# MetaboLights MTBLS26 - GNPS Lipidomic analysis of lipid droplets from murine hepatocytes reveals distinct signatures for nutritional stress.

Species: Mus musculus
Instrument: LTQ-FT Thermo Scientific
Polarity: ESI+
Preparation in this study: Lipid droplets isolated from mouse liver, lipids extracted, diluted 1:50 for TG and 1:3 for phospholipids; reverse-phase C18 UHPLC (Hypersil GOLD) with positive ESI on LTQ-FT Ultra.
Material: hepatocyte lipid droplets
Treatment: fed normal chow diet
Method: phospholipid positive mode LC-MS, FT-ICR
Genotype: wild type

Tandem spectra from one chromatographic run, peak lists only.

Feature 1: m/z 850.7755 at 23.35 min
VS (> 60 %):
576.4307
S (25–60 %):
575.4618 578.4539 550.4376 577.4431 552.4609
M (5–25 %):
551.4853 549.4553 832.5174
W (≤ 5 %):
604.4721

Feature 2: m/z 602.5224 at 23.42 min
VS (> 60 %):
319.2125 265.1627 263.1393
S (25–60 %):
339.2330 320.2200 245.1204 527.4348 528.5649
M (5–25 %):
162.9823 175.0651

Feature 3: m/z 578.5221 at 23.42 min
VS (> 60 %):
265.1604
S (25–60 %):
266.1677 239.0920
M (5–25 %):
247.1203 321.2207 313.2124 134.9938 503.4171 151.0713 149.0133

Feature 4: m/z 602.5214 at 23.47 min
VS (> 60 %):
319.2191 265.1690
S (25–60 %):
263.1208 339.2640 320.2383 245.1490 527.4112 528.4875
M (5–25 %):
266.1547 163.0149

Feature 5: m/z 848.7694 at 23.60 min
VS (> 60 %):
575.4362
S (25–60 %):
551.4570 549.4079 577.4213
M (5–25 %):
831.5583
W (≤ 5 %):
603.4601

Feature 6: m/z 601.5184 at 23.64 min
VS (> 60 %):
319.2041 265.1761
S (25–60 %):
263.1257 527.4199 339.2248 245.1438 337.2250
M (5–25 %):
247.1956 545.4512 163.0082

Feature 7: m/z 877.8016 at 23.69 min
VS (> 60 %):
577.4601 603.4615 578.4818
S (25–60 %):
604.4707 859.6173 602.4868
M (5–25 %):
860.6215 576.5005 579.4747 575.5136

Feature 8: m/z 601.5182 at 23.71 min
VS (> 60 %):
319.1657 265.1944 263.1680
S (25–60 %):
339.2401 527.3369 245.1228 337.3195
M (5–25 %):
247.1454 163.0537 545.4180

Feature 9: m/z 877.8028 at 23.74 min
VS (> 60 %):
577.4587 603.4474
S (25–60 %):
859.5996
M (5–25 %):
578.4717 602.4928 579.4861 576.5430 604.4416 575.4047
W (≤ 5 %):
860.5888

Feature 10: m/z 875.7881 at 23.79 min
VS (> 60 %):
601.4355
S (25–60 %):
575.4630 577.4644 857.6571 602.4008
M (5–25 %):
858.6422 576.4798 578.4843 839.6426 603.5403

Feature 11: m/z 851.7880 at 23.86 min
VS (> 60 %):
577.4437 578.4689
S (25–60 %):
551.4627
M (5–25 %):
552.4808 834.5523
W (≤ 5 %):
833.4905 576.4333 579.4536 549.4280 550.4867

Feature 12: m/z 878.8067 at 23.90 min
VS (> 60 %):
578.4714 604.4481
S (25–60 %):
577.4685 603.4214
M (5–25 %):
860.5877 579.4841 605.4774 861.5765 576.5629 580.4794

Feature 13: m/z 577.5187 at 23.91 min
VS (> 60 %):
265.1520
S (25–60 %):
239.0262 313.2253 247.1810
M (5–25 %):
503.4258 148.9650 321.1929 135.0719 164.9977 136.9597

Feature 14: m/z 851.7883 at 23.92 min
VS (> 60 %):
578.4531 577.4556
S (25–60 %):
551.4705 552.4430
M (5–25 %):
834.6056
W (≤ 5 %):
833.5172 549.4509 550.4332 579.3856

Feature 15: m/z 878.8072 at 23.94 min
VS (> 60 %):
578.4568 604.4999
S (25–60 %):
577.4732 603.4952
M (5–25 %):
860.5641 579.4753 605.5062 576.5057
W (≤ 5 %):
580.4931 861.6616

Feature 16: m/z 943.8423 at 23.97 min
VS (> 60 %):
603.5417 897.7352 577.4604
M (5–25 %):
614.5147 264.1954 915.8244 687.2238 575.8558 661.6732 659.3146

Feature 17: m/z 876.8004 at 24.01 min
VS (> 60 %):
577.4576 603.4622
M (5–25 %):
859.5728 575.4645 602.4923
W (≤ 5 %):
858.6260 579.4565 576.5058 578.4327 601.4355

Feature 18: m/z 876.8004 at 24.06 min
VS (> 60 %):
577.4225 603.4238
M (5–25 %):
859.5551 575.4460
W (≤ 5 %):
579.5104 602.5047 858.6273 576.5529

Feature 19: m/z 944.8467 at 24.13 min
VS (> 60 %):
898.7793 604.6349
S (25–60 %):
603.6132 578.5114
M (5–25 %):
577.5708 897.4610 341.3997 688.8678 916.9091 633.5455

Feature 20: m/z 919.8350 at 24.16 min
VS (> 60 %):
581.5661
S (25–60 %):
261.2260 637.6064 527.1807 553.5891
M (5–25 %):
578.6520 563.5578 621.4960 629.3535 901.8170

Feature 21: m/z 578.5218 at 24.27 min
VS (> 60 %):
265.1797
S (25–60 %):
266.2024 239.0423 247.1616
M (5–25 %):
313.2064 134.9790 321.2119 148.9996 248.1397 150.9680

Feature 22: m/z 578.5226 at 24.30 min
VS (> 60 %):
265.1479
S (25–60 %):
239.0261 266.1583 247.1625
M (5–25 %):
313.1779 321.2547 135.0049 248.1804 149.0378 504.3784

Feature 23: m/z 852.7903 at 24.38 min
VS (> 60 %):
578.4522
S (25–60 %):
577.4649 552.4279
M (5–25 %):
551.5029 579.4714 834.4673 553.4539
W (≤ 5 %):
835.4933 550.5036

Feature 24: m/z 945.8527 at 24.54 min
VS (> 60 %):
899.6874
S (25–60 %):
577.3752 578.5579 604.5832
M (5–25 %):
603.7719 754.7749 658.4084 579.8608 579.3168 279.1818

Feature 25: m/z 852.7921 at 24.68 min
VS (> 60 %):
578.4592
S (25–60 %):
577.4971 552.4281 579.4797 551.4757
M (5–25 %):
834.5505 553.4503
W (≤ 5 %):
835.5455 550.4902

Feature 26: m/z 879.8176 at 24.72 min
VS (> 60 %):
605.5010 579.5189 577.4714
S (25–60 %):
578.4673 606.5102
M (5–25 %):
861.5422 604.4818 580.5045 862.5787 603.5287

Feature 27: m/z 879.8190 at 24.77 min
VS (> 60 %):
605.4799 577.4465 579.4955
S (25–60 %):
578.5021
M (5–25 %):
606.5215 861.5527 604.5245 580.4647 862.5468 549.4361

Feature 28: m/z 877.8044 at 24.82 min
VS (> 60 %):
578.4408 577.4611 604.4747 603.4708
M (5–25 %):
860.6559 576.5984 859.5929 579.4087
W (≤ 5 %):
580.5851 575.5992

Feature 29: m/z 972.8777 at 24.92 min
VS (> 60 %):
632.5065
S (25–60 %):
926.6666 604.4880 575.5936 606.6240 578.6434
M (5–25 %):
603.3540 577.6272 715.4214 936.8755

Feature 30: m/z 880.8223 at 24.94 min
VS (> 60 %):
606.5084 578.4725 580.4987
S (25–60 %):
577.4890 605.5043 579.4935
M (5–25 %):
862.5377 607.4943 550.4877 581.4703

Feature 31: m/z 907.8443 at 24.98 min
VS (> 60 %):
633.4815 606.5778 607.4976 632.5107 578.4691 579.4597
S (25–60 %):
577.4802 605.5133 608.4865 634.4587

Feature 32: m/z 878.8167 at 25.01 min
VS (> 60 %):
577.4418 605.4841
S (25–60 %):
579.4788 578.4946 604.5171
M (5–25 %):
861.5539 603.4607 860.5713 549.4222 551.4120

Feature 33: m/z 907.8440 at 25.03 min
VS (> 60 %):
633.4824 606.5420 607.4999 634.5281 608.4921 578.4849
S (25–60 %):
605.5167 579.5298 890.7548 577.4262

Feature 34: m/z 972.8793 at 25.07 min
VS (> 60 %):
926.3959 632.4572
S (25–60 %):
926.9009 576.6747 606.5145
M (5–25 %):
741.0562 662.6011 577.5853 716.5946 575.5911

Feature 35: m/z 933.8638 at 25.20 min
VS (> 60 %):
916.7550 634.5106
S (25–60 %):
633.5204 579.4693 603.4781 660.5176 604.5510 635.5222 632.4990 659.4714

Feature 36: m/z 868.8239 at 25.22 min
VS (> 60 %):
580.4866
S (25–60 %):
579.4930
M (5–25 %):
581.4611

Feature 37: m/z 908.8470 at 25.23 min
VS (> 60 %):
607.5039 635.6149 634.5078 579.4390 633.5323 608.4976
S (25–60 %):
609.5406 580.6143 891.6796 578.4982

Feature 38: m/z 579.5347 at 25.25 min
VS (> 60 %):
253.0680
M (5–25 %):
239.0951 136.9480 266.2131 235.1227 265.2012 151.0064 165.0354 311.2405 267.1456

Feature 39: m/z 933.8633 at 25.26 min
VS (> 60 %):
579.5497 916.6429 633.5820 634.5308
S (25–60 %):
659.5992 660.6804 604.4592 603.3698 887.5760 635.5276

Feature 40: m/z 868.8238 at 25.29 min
VS (> 60 %):
580.4468
S (25–60 %):
579.4354 581.5114

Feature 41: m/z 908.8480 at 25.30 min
VS (> 60 %):
634.4750 607.5491 578.4786 608.4843 633.4720
S (25–60 %):
577.4199 606.4785 579.4703 609.4833 635.4965

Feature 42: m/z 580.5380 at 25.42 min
VS (> 60 %):
253.0841
S (25–60 %):
254.0774
M (5–25 %):
136.9741 235.1328 150.9407 165.0049 179.0375 311.2061 309.2522 236.0851

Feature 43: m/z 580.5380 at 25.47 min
VS (> 60 %):
253.0783
S (25–60 %):
254.0776
M (5–25 %):
235.1299 136.9701 164.9828 151.0849 179.0481 236.1276 309.2626 239.0419

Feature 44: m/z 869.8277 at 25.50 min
VS (> 60 %):
581.5334 582.4826
S (25–60 %):
580.5516
M (5–25 %):
579.5313

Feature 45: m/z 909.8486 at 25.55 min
VS (> 60 %):
653.4507 627.4100
S (25–60 %):
597.4114 625.4608 599.3986
M (5–25 %):
631.4351 629.5336 605.5768 635.5544 577.5496

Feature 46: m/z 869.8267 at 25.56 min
VS (> 60 %):
581.5192 582.4763
S (25–60 %):
580.5154
M (5–25 %):
579.5438

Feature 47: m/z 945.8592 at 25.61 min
VS (> 60 %):
646.6410 648.5622 928.6238 645.7689
S (25–60 %):
661.4165 602.5074 663.4375
M (5–25 %):
731.6763 662.0909 578.6364

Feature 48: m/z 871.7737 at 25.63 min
VS (> 60 %):
601.4130
S (25–60 %):
579.4404
M (5–25 %):
582.5193 581.5314 583.4816 580.4744

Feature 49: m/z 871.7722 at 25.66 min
VS (> 60 %):
601.4398
S (25–60 %):
579.4551
M (5–25 %):
582.5263 581.5458 583.5065 580.4435

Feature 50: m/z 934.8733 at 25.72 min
VS (> 60 %):
634.5134 660.5410 635.5438 661.5230 578.4863
S (25–60 %):
579.4584 577.4647 604.4841 917.5980 633.5150

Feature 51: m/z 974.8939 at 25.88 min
VS (> 60 %):
928.7387
S (25–60 %):
578.3934 634.4473
M (5–25 %):
946.5174 637.3600 633.5948 577.4939 930.6552 957.7248 636.5422

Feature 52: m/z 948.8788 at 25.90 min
VS (> 60 %):
580.4472 888.7235
S (25–60 %):
579.4526 678.5300
M (5–25 %):
369.2119 677.6277 887.9887
W (≤ 5 %):
594.4998 341.1244

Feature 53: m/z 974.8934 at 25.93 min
VS (> 60 %):
928.8574 634.5693
S (25–60 %):
578.5477 957.3810 577.4371 608.6680 677.6519 633.6293 946.7665
M (5–25 %):
636.6225

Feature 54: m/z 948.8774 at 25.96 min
VS (> 60 %):
888.7139 580.5747 579.5044
S (25–60 %):
678.5112
M (5–25 %):
677.6326
W (≤ 5 %):
895.3242 696.5003 889.9091

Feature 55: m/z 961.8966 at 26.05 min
VS (> 60 %):
662.5657 944.5731 661.5156 604.4695
S (25–60 %):
660.5616 663.5876 603.4006 602.4951 606.5796 664.5818

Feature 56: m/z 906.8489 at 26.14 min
VS (> 60 %):
633.4571 577.4304
S (25–60 %):
607.4407
M (5–25 %):
605.4423 889.4965
W (≤ 5 %):
579.4223 549.3724 632.5398 551.4330 635.6597

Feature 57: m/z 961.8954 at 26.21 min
VS (> 60 %):
944.6459 662.6000
S (25–60 %):
661.5065 604.5762 603.5428 663.7150 602.5253 664.6409 660.6488 688.7427

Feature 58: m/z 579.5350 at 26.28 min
VS (> 60 %):
253.0212
M (5–25 %):
265.1514 266.1181 235.1285 136.9699 150.9445 178.9954 164.9883 239.0796 309.2806

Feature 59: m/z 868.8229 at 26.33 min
VS (> 60 %):
580.4769
S (25–60 %):
579.5327 581.4752

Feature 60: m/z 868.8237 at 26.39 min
VS (> 60 %):
580.5051 581.5017
S (25–60 %):
579.4885

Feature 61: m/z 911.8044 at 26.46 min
VS (> 60 %):
655.4982 599.4316
S (25–60 %):
629.4294 633.4623
M (5–25 %):
577.4133 627.4640 607.5413 636.5788 580.6152 637.5650

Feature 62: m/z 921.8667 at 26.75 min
VS (> 60 %):
648.5146 622.6128 578.5546
S (25–60 %):
577.4662 647.4802 621.4512 634.5871 592.4368
M (5–25 %):
904.7117 591.4283

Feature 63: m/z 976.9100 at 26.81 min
VS (> 60 %):
959.7792 631.4813
S (25–60 %):
677.5099 604.6669 678.6899 603.6147 676.7326 679.6841 930.7120
M (5–25 %):
577.4644

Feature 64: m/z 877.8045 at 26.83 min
VS (> 60 %):
577.4589 578.4561 603.4534
S (25–60 %):
604.4312 860.5726
M (5–25 %):
579.5476 575.4982 859.5204 576.4363
W (≤ 5 %):
580.6359

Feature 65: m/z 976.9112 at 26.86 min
VS (> 60 %):
676.5435 677.5712
S (25–60 %):
959.7183 959.1288 675.8064 604.5812
M (5–25 %):
646.5530 678.7297 577.4924 603.6646

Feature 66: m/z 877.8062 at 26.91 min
VS (> 60 %):
577.4478 578.4614 604.4573 603.4420
S (25–60 %):
860.5888
M (5–25 %):
576.4860 575.4505 859.5878 579.4989
W (≤ 5 %):
580.5224

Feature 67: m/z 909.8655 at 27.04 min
VS (> 60 %):
635.5218 636.5469
S (25–60 %):
579.4308 607.4907 608.4769 551.4423 580.5889 552.4051
M (5–25 %):
627.4945 653.5255

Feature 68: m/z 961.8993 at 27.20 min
VS (> 60 %):
661.5576 687.5623 662.5704 603.4358
S (25–60 %):
575.4279 688.5300 663.6029 604.4742 577.4358 576.4060

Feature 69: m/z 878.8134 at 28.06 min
VS (> 60 %):
605.4984 577.4866 579.5879
S (25–60 %):
578.4799
M (5–25 %):
624.6073 604.5640 622.6778 598.6917 861.7601 283.2924

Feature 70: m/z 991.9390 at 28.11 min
VS (> 60 %):
692.5680 691.5809
S (25–60 %):
605.5764 690.6060 606.6622 604.5058 974.5952 661.5082
M (5–25 %):
633.5640 634.5001

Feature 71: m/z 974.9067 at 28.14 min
VS (> 60 %):
675.6080 603.3897
S (25–60 %):
701.7645
M (5–25 %):
589.7138 575.4660 617.3699 677.6235 619.8656 687.5017 957.5925

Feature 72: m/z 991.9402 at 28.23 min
VS (> 60 %):
691.5192 692.5811
S (25–60 %):
604.5632 690.5164 606.6263 605.5169 974.5184 633.5493
M (5–25 %):
634.5709 689.5505

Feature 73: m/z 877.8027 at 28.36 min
VS (> 60 %):
578.5565 604.5525
S (25–60 %):
577.5502
M (5–25 %):
603.4897 621.3260 860.6859 597.4191 860.1789 595.5923
W (≤ 5 %):
787.9575

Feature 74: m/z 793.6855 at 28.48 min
VS (> 60 %):
537.5106
M (5–25 %):
361.3700 401.4767 413.3860 399.2802 669.7237 305.1281 657.7388 261.0425 441.2004

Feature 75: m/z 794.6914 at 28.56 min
VS (> 60 %):
538.4999 537.4861
M (5–25 %):
670.5226 269.3197 359.1924 345.4013 455.4583 657.5323 416.3382 683.0143

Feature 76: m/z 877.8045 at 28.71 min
VS (> 60 %):
578.4573 604.5082
S (25–60 %):
577.4849 597.6658 860.5906
M (5–25 %):
575.4698 603.6812 598.6823 580.3261
W (≤ 5 %):
413.3636

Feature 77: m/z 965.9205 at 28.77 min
VS (> 60 %):
579.4612 691.5536 665.6895 580.5845 578.5588
S (25–60 %):
692.5450 666.5378 690.6168
M (5–25 %):
607.5170 683.5231

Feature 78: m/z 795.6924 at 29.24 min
VS (> 60 %):
539.4655 538.4291
M (5–25 %):
709.5073 537.4758 619.6917 445.5382 402.4792 604.5626 656.5795 388.4066

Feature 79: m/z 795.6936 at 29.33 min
VS (> 60 %):
539.4749 538.4299
M (5–25 %):
619.4186 709.4611 605.6896 537.5634 601.4530 294.2748 399.2289 347.2937

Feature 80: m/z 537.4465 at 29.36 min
VS (> 60 %):
399.3397 413.3685 361.1780 281.3118
S (25–60 %):
387.3334 441.4043 401.4362 321.3289 481.3515 385.2618

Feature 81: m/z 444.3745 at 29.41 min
VS (> 60 %):
429.3153 338.3271 255.1583 307.2533 254.1082 267.1138
S (25–60 %):
323.3373 177.1578 171.0313 294.2830

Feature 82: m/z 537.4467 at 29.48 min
VS (> 60 %):
413.3960 399.2407 481.4352 455.3390 347.3134 468.7986
S (25–60 %):
387.3175 401.3039 361.2545 281.2448

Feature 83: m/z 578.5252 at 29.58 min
VS (> 60 %):
265.2188 266.2944
S (25–60 %):
239.1467 322.2810 248.3123
M (5–25 %):
314.3352 240.0927 321.2781 313.3212 337.2295

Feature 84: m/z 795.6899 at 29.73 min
VS (> 60 %):
539.4933 538.3359
M (5–25 %):
537.2330 727.4396 305.2415 345.0781 709.4594 685.5574 250.2278 375.0500

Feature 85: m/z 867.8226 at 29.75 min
VS (> 60 %):
580.5183
S (25–60 %):
579.4810
M (5–25 %):
611.7319 586.4886 849.9323 799.2299
W (≤ 5 %):
459.1237 587.7688 660.4954 661.3190

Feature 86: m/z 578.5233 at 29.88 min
VS (> 60 %):
265.1917 266.3067
S (25–60 %):
239.2071 313.3163 247.1586 240.1892 560.9177
M (5–25 %):
322.2807 248.2766 422.4398

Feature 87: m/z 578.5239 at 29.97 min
VS (> 60 %):
265.1351 266.2551
S (25–60 %):
239.0676 240.1032 313.2611 321.2874 504.5078
M (5–25 %):
149.1540 135.1190 314.2139

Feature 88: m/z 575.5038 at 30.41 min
VS (> 60 %):
319.2664 506.9643 263.2403 313.2317 265.2814
S (25–60 %):
339.3545 501.4563 237.2609 239.2351 245.2715

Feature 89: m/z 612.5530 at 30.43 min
VS (> 60 %):
357.1140 355.1255
S (25–60 %):
356.0585
M (5–25 %):
544.9430 543.7750 565.7974 551.9443 594.2198 595.1451 313.2966

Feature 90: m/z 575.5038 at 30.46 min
VS (> 60 %):
319.2909 339.2248
S (25–60 %):
506.9103 263.2795 237.1924 265.1990 313.2432 245.2579 135.0406
M (5–25 %):
149.0165

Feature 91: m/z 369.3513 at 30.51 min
VS (> 60 %):
243.1206 161.0489 233.2505 203.1626 287.1717
S (25–60 %):
146.9613 259.2775 257.2063 280.9011 134.9837

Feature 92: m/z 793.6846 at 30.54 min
VS (> 60 %):
537.4979
M (5–25 %):
775.7297 277.2139 655.4563 697.5910
W (≤ 5 %):
751.5980 631.5843 522.1434 267.1332 729.5080

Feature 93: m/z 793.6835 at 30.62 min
VS (> 60 %):
537.5891
S (25–60 %):
413.4625
M (5–25 %):
737.6357 759.2734 645.4075 775.6440 417.4983 307.1291 359.3181 641.4171

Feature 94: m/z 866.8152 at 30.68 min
VS (> 60 %):
579.5923
S (25–60 %):
848.5229
M (5–25 %):
839.7184 586.5018 311.1866 683.5053 699.8710 264.1345
W (≤ 5 %):
852.1818 289.0909

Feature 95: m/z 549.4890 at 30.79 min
VS (> 60 %):
313.2317 237.1683 480.8484
S (25–60 %):
265.2888 135.1686 239.2706 503.1228 531.5383 219.2446
M (5–25 %):
336.0421

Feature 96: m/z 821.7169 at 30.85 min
VS (> 60 %):
537.5380
S (25–60 %):
752.9145
M (5–25 %):
737.1332 401.0514 307.3173 325.2273 761.3165 189.2338 347.2277
W (≤ 5 %):
657.7273

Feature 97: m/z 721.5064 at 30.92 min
VS (> 60 %):
652.8570
S (25–60 %):
691.3839
M (5–25 %):
674.7969 277.2178 702.7738 595.0507 692.1399
W (≤ 5 %):
483.0000 255.1818

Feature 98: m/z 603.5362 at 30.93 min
VS (> 60 %):
265.1682 534.7737
S (25–60 %):
247.2555 339.3302 556.9126 535.8387
M (5–25 %):
585.4087 557.9057 529.3232 584.7632

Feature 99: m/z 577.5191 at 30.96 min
VS (> 60 %):
265.1938
S (25–60 %):
508.7688 313.3215 239.1532
M (5–25 %):
247.1645 321.2524 558.7667 149.0505 503.3880 135.0705

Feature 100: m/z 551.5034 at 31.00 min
VS (> 60 %):
482.8241 532.8258
S (25–60 %):
239.1419 504.9082
M (5–25 %):
483.9331 533.7656 490.9214 505.8694 137.0667 151.1237
